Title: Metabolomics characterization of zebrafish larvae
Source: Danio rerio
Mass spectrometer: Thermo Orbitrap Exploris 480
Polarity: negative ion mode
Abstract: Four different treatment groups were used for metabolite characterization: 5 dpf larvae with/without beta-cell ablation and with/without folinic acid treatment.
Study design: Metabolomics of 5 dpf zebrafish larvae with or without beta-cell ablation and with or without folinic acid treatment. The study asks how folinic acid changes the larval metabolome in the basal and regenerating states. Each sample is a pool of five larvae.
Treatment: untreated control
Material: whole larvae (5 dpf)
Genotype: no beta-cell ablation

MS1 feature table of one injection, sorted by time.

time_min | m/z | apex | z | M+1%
12.93 | 112.999 | 6.2e4 | - | -
12.97 | 195.906 | 3.9e5 | - | -
12.97 | 112.986 | 3.1e5 | - | -
12.97 | 83.025 | 1.2e5 | - | -
12.98 | 172.994 | 9.1e4 | - | -
12.98 | 151.040 | 6.7e4 | - | -
12.98 | 134.047 | 6.5e4 | - | -
13.02 | 120.032 | 2.5e5 | - | -
13.34 | 202.069 | 6.4e4 | - | -
13.44 | 93.021 | 6.7e4 | - | -
13.58 | 93.021 | 8.7e4 | - | -
13.58 | 80.002 | 7.0e4 | - | -
13.58 | 202.089 | 6.4e4 | 1 | 18
13.60 | 126.965 | 2.5e5 | - | -
13.60 | 202.091 | 6.9e4 | 1 | 17
13.60 | 202.066 | 6.7e4 | - | -
13.76 | 147.959 | 9.2e4 | - | -
13.76 | 93.021 | 7.8e4 | - | -
13.76 | 80.002 | 6.0e4 | - | -
13.81 | 126.965 | 2.8e5 | - | -
13.93 | 93.021 | 8.4e4 | - | -
14.10 | 126.965 | 2.4e5 | - | -
14.10 | 93.021 | 1.0e5 | - | -
14.10 | 80.002 | 6.1e4 | - | -
14.19 | 93.021 | 8.8e4 | - | -
14.35 | 126.965 | 2.7e5 | - | -
14.35 | 80.002 | 5.7e4 | - | -
14.45 | 126.965 | 2.4e5 | - | -
14.46 | 120.032 | 1.9e5 | - | -
14.48 | 202.069 | 5.8e4 | - | -
14.52 | 93.021 | 8.4e4 | - | -
14.55 | 126.965 | 2.4e5 | - | -
14.59 | 93.021 | 7.6e4 | - | -
14.69 | 93.021 | 9.7e4 | - | -
14.80 | 93.021 | 7.4e4 | - | -
14.85 | 126.965 | 3.1e5 | - | -
14.85 | 120.032 | 1.9e5 | - | -
14.85 | 93.021 | 1.0e5 | - | -
14.85 | 147.959 | 1.0e5 | - | -
14.85 | 80.002 | 5.8e4 | - | -
